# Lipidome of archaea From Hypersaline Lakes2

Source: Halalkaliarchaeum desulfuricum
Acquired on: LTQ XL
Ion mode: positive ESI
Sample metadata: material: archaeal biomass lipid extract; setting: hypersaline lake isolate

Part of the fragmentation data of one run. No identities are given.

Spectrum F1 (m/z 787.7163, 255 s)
573.700 (999), 587.920 (373), 447.699 (163), 589.575 (147), 703.641 (129), 574.678 (126), 661.682 (92), 769.670 (85), 525.244 (84), 612.251 (76), 701.792 (74), 752.204 (74), 549.381 (72), 557.865 (67), 712.310 (66), 768.680 (66), 598.799 (64), 492.476 (58), 687.403 (53), 483.369 (52), 363.294 (50), 361.059 (42)

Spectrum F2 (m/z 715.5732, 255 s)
227.139 (999), 697.697 (888), 187.134 (759), 225.230 (755), 529.550 (598), 633.553 (550), 541.677 (495), 713.570 (474), 591.521 (456), 698.760 (450), 523.323 (390), 317.326 (367), 605.534 (359), 579.588 (305), 565.521 (298), 659.507 (280), 307.284 (277), 253.263 (274), 577.458 (270), 455.468 (261), 619.467 (254), 265.270 (241)

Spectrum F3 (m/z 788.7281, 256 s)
771.498 (999), 173.176 (429), 772.432 (384), 231.082 (322), 786.814 (287), 288.990 (189), 769.443 (184), 573.509 (172), 770.734 (151), 347.208 (118), 574.592 (103), 405.077 (94), 233.244 (89), 291.248 (83), 407.339 (66), 465.104 (60), 349.183 (51), 575.756 (47), 175.150 (46), 587.685 (44), 599.552 (43), 598.468 (42)

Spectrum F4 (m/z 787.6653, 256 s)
769.647 (999), 573.694 (886), 588.621 (181), 587.626 (152), 431.330 (118), 563.594 (89), 363.392 (86), 694.780 (76), 590.890 (71), 659.378 (71), 761.648 (68), 703.441 (65), 660.843 (57), 602.033 (56), 567.732 (51), 743.775 (46), 632.880 (45), 584.657 (45), 612.638 (41), 414.126 (40), 599.480 (39)

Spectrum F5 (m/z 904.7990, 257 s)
887.567 (999), 888.565 (433), 231.149 (284), 289.061 (275), 886.917 (218), 347.141 (183), 233.228 (138), 405.076 (121), 407.380 (93), 902.908 (87), 291.159 (86), 349.281 (85), 465.292 (80), 902.276 (78), 885.642 (65), 463.224 (62), 884.822 (62), 581.151 (57), 523.320 (52), 579.137 (47), 521.329 (39), 483.548 (36)

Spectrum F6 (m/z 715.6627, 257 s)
697.675 (999), 227.276 (939), 225.257 (619), 187.236 (579), 698.660 (571), 541.550 (483), 529.566 (471), 591.534 (400), 713.725 (392), 523.490 (390), 633.643 (371), 699.666 (312), 317.178 (290), 579.532 (288), 565.652 (287), 659.656 (271), 697.023 (266), 577.626 (256), 455.434 (255), 253.290 (211), 407.480 (204), 605.555 (198)

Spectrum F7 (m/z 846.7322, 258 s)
829.457 (999), 830.603 (277), 231.218 (229), 173.187 (189), 346.981 (151), 289.104 (146), 368.261 (129), 844.898 (99), 233.200 (79), 406.725 (76), 405.076 (66), 349.208 (65), 291.303 (60), 827.663 (45), 465.227 (44), 381.459 (43), 369.359 (37), 483.465 (34), 523.446 (31), 290.201 (31), 581.121 (30), 521.056 (29)

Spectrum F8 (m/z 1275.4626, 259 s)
1273.931 (999), 964.786 (617), 1272.887 (563), 406.900 (519), 590.148 (456), 938.758 (450), 656.419 (436), 848.786 (433), 788.633 (409), 906.681 (406), 598.632 (403), 349.250 (391), 764.201 (378), 614.740 (375), 909.284 (372), 502.736 (365), 730.618 (360), 790.648 (353), 560.831 (346), 772.587 (342), 1079.875 (328), 523.128 (324)

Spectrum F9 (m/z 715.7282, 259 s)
697.709 (999), 227.122 (566), 225.261 (382), 698.638 (298), 633.555 (291), 187.219 (289), 529.643 (286), 541.648 (285), 713.670 (282), 696.907 (275), 591.555 (248), 715.727 (220), 523.424 (167), 579.531 (166), 349.268 (157), 215.177 (157), 699.437 (156), 271.281 (153), 565.611 (151), 175.150 (145), 659.648 (135), 265.180 (134)

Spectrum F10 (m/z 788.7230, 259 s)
771.580 (999), 772.486 (341), 173.192 (328), 573.637 (246), 231.184 (242), 770.893 (232), 288.983 (220), 786.833 (196), 769.692 (136), 347.178 (115), 574.586 (111), 291.296 (103), 575.667 (100), 233.115 (90), 405.135 (76), 523.325 (69), 429.363 (62), 465.083 (60), 348.758 (57), 768.805 (46), 175.204 (45), 407.365 (45)

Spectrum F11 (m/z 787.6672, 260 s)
573.722 (999), 769.698 (678), 770.675 (347), 587.589 (217), 574.710 (210), 687.987 (100), 237.193 (72), 572.947 (70), 601.860 (64), 744.516 (58), 639.919 (57), 571.644 (56), 728.301 (56), 703.631 (53), 327.286 (52), 759.781 (46), 771.715 (45), 511.233 (44), 618.552 (37), 565.524 (35), 751.464 (34), 700.788 (32)

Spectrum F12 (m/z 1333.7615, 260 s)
1332.257 (999), 523.370 (739), 1139.112 (718), 706.504 (669), 848.661 (648), 906.740 (626), 1196.932 (623), 1331.101 (600), 483.575 (597), 677.398 (594), 846.691 (592), 531.799 (567), 329.147 (531), 349.385 (523), 598.894 (513), 1296.923 (506), 967.259 (502), 1080.875 (502), 788.617 (469), 1255.247 (459), 772.630 (448), 790.886 (446)

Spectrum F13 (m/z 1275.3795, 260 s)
349.177 (999), 964.306 (827), 906.359 (796), 849.730 (777), 735.724 (770), 1022.922 (770), 1272.962 (770), 938.234 (765), 732.750 (750), 764.240 (708), 788.735 (699), 1237.834 (689), 962.827 (665), 880.298 (661), 502.790 (659), 556.538 (659), 714.810 (658), 561.190 (644), 387.097 (639), 532.423 (603), 730.671 (568), 848.664 (565)

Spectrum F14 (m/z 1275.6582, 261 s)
1080.871 (999), 1273.547 (860), 851.294 (681), 705.891 (599), 349.013 (590), 406.825 (554), 906.830 (550), 647.920 (541), 965.759 (533), 1122.096 (526), 560.957 (501), 465.245 (497), 964.835 (476), 291.132 (472), 1255.036 (471), 674.388 (452), 523.267 (434), 962.782 (431), 909.694 (430), 1020.892 (427), 730.594 (419), 672.614 (416)

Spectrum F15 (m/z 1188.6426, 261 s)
1185.916 (999), 349.083 (594), 1186.936 (517), 523.141 (504), 291.287 (500), 444.901 (407), 788.524 (396), 706.045 (385), 790.756 (370), 386.698 (370), 299.704 (356), 415.820 (355), 730.633 (349), 614.602 (306), 482.523 (296), 589.775 (292), 677.198 (292), 964.693 (290), 648.683 (287), 735.133 (281), 1020.812 (281), 531.933 (280)

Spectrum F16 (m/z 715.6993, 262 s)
697.577 (999), 698.544 (274), 227.107 (199), 699.428 (191), 215.095 (165), 696.845 (150), 713.721 (140), 187.068 (135), 541.605 (133), 529.493 (125), 225.262 (124), 233.155 (98), 523.354 (97), 273.240 (97), 291.187 (96), 591.428 (92), 565.500 (85), 331.141 (82), 407.424 (76), 419.514 (70), 349.186 (66), 173.065 (62)

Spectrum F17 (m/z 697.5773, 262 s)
157.113 (999), 399.462 (905), 272.811 (437), 331.219 (431), 215.261 (405), 407.136 (393), 349.277 (392), 233.206 (391), 400.780 (341), 175.155 (303), 425.362 (194), 679.642 (189), 523.557 (178), 402.450 (171), 661.651 (151), 465.281 (143), 447.239 (116), 466.457 (113), 633.885 (109), 695.689 (103), 622.386 (98), 279.344 (83)

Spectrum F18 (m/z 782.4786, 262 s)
765.640 (999), 747.727 (725), 549.597 (599), 729.525 (542), 763.716 (355), 531.674 (292), 764.622 (288), 747.029 (264), 780.747 (253), 762.804 (240), 381.411 (165), 745.647 (146), 255.321 (125), 201.206 (108), 229.121 (104), 711.680 (104), 339.243 (95), 393.254 (93), 175.169 (87), 203.237 (81), 257.171 (81), 325.278 (79)

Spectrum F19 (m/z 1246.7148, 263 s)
1245.132 (999), 1138.696 (961), 349.159 (893), 906.553 (884), 1025.461 (881), 619.115 (869), 677.499 (835), 407.255 (810), 1243.937 (736), 773.608 (735), 788.715 (727), 598.397 (696), 730.569 (685), 1078.773 (665), 291.364 (661), 589.965 (644), 445.083 (628), 848.637 (616), 503.130 (588), 1023.015 (575), 1139.861 (571), 888.606 (559)

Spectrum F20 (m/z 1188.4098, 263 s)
1185.940 (999), 1184.957 (747), 590.147 (633), 473.885 (602), 291.141 (590), 503.052 (546), 465.106 (527), 531.978 (510), 906.666 (500), 415.927 (452), 299.869 (450), 444.924 (380), 614.618 (378), 672.484 (377), 523.143 (377), 406.773 (370), 648.156 (355), 386.683 (352), 880.830 (349), 962.640 (339), 706.360 (324), 904.696 (322)

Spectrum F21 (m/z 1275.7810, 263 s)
1274.032 (999), 291.212 (968), 648.214 (786), 848.829 (679), 906.803 (624), 764.358 (618), 1238.221 (616), 1023.016 (603), 561.132 (598), 672.441 (590), 464.946 (579), 788.559 (576), 415.979 (547), 846.633 (542), 589.895 (517), 706.141 (516), 888.823 (508), 1080.870 (507), 1079.878 (506), 732.437 (497), 730.636 (488), 474.205 (479)

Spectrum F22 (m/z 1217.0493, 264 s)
291.123 (999), 349.091 (891), 764.201 (797), 445.018 (778), 848.655 (772), 647.907 (743), 590.612 (707), 465.409 (634), 846.758 (632), 560.819 (628), 964.833 (622), 730.666 (616), 735.215 (576), 328.727 (555), 407.442 (530), 672.530 (529), 482.451 (508), 714.650 (503), 793.217 (502), 966.837 (496), 676.860 (483), 1137.054 (462)

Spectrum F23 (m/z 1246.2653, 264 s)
1243.919 (999), 291.216 (713), 1138.780 (658), 846.761 (593), 465.372 (582), 349.251 (531), 848.802 (526), 850.954 (511), 619.027 (507), 357.755 (495), 906.766 (480), 730.591 (479), 1081.092 (469), 830.944 (458), 556.465 (427), 672.709 (419), 416.002 (414), 657.644 (401), 732.734 (397), 482.568 (395), 503.013 (385), 540.429 (384)

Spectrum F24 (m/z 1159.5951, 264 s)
465.159 (999), 291.204 (965), 444.923 (831), 523.339 (802), 648.201 (796), 270.730 (780), 233.182 (751), 908.805 (735), 672.598 (718), 616.563 (709), 792.812 (685), 788.621 (673), 848.741 (663), 561.578 (656), 590.255 (650), 407.384 (641), 556.424 (567), 1139.096 (562), 618.877 (562), 614.537 (541), 964.041 (540), 473.566 (537)

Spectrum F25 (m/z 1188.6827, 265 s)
291.102 (999), 1185.916 (980), 503.249 (974), 590.175 (664), 474.037 (642), 561.069 (630), 348.967 (626), 906.787 (565), 648.294 (564), 465.278 (530), 1186.891 (519), 730.547 (459), 532.155 (458), 889.108 (456), 714.428 (453), 706.473 (448), 962.672 (444), 735.305 (438), 772.597 (435), 556.543 (432), 299.814 (414), 618.921 (400)

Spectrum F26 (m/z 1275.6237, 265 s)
1022.730 (999), 1274.014 (852), 732.633 (849), 706.152 (815), 561.262 (802), 299.812 (767), 830.705 (761), 319.988 (722), 349.270 (705), 730.615 (662), 523.422 (633), 962.635 (619), 291.248 (613), 904.731 (585), 503.088 (578), 1236.982 (565), 473.778 (536), 965.804 (535), 848.563 (534), 964.936 (509), 1254.971 (495), 1020.516 (485)

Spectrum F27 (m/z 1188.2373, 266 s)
1184.987 (999), 1186.135 (513), 349.108 (445), 523.340 (396), 328.820 (362), 465.307 (304), 906.784 (273), 848.610 (266), 560.718 (264), 407.106 (252), 619.030 (252), 647.961 (240), 905.922 (235), 1078.767 (226), 793.262 (226), 561.390 (221), 320.101 (219), 788.829 (216), 850.937 (215), 672.538 (213), 1080.990 (210), 674.618 (207)

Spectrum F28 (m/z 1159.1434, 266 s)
349.172 (999), 291.074 (867), 706.034 (863), 233.281 (858), 445.019 (840), 523.167 (777), 648.075 (774), 732.701 (761), 1022.912 (747), 357.714 (727), 299.372 (724), 473.805 (720), 735.131 (712), 598.499 (703), 773.832 (684), 790.631 (679), 407.476 (679), 1138.542 (663), 619.227 (660), 1156.709 (630), 730.660 (613), 904.639 (597)

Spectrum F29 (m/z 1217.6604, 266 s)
619.236 (999), 822.317 (895), 299.671 (787), 672.570 (755), 790.780 (739), 540.424 (737), 349.134 (728), 648.104 (707), 962.757 (700), 906.627 (649), 590.104 (629), 415.999 (628), 523.255 (598), 614.616 (564), 730.479 (563), 1138.772 (537), 328.773 (525), 848.782 (522), 904.754 (502), 677.173 (490), 788.700 (473), 465.264 (470)

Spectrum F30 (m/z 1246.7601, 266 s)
532.062 (999), 1196.804 (882), 503.251 (850), 561.074 (793), 964.924 (788), 656.502 (779), 851.646 (765), 788.872 (659), 848.831 (618), 789.742 (615), 1022.950 (613), 415.746 (596), 357.678 (583), 444.797 (581), 735.738 (569), 1244.952 (567), 831.508 (536), 830.658 (511), 1080.808 (502), 846.917 (500), 291.318 (500), 387.057 (491)
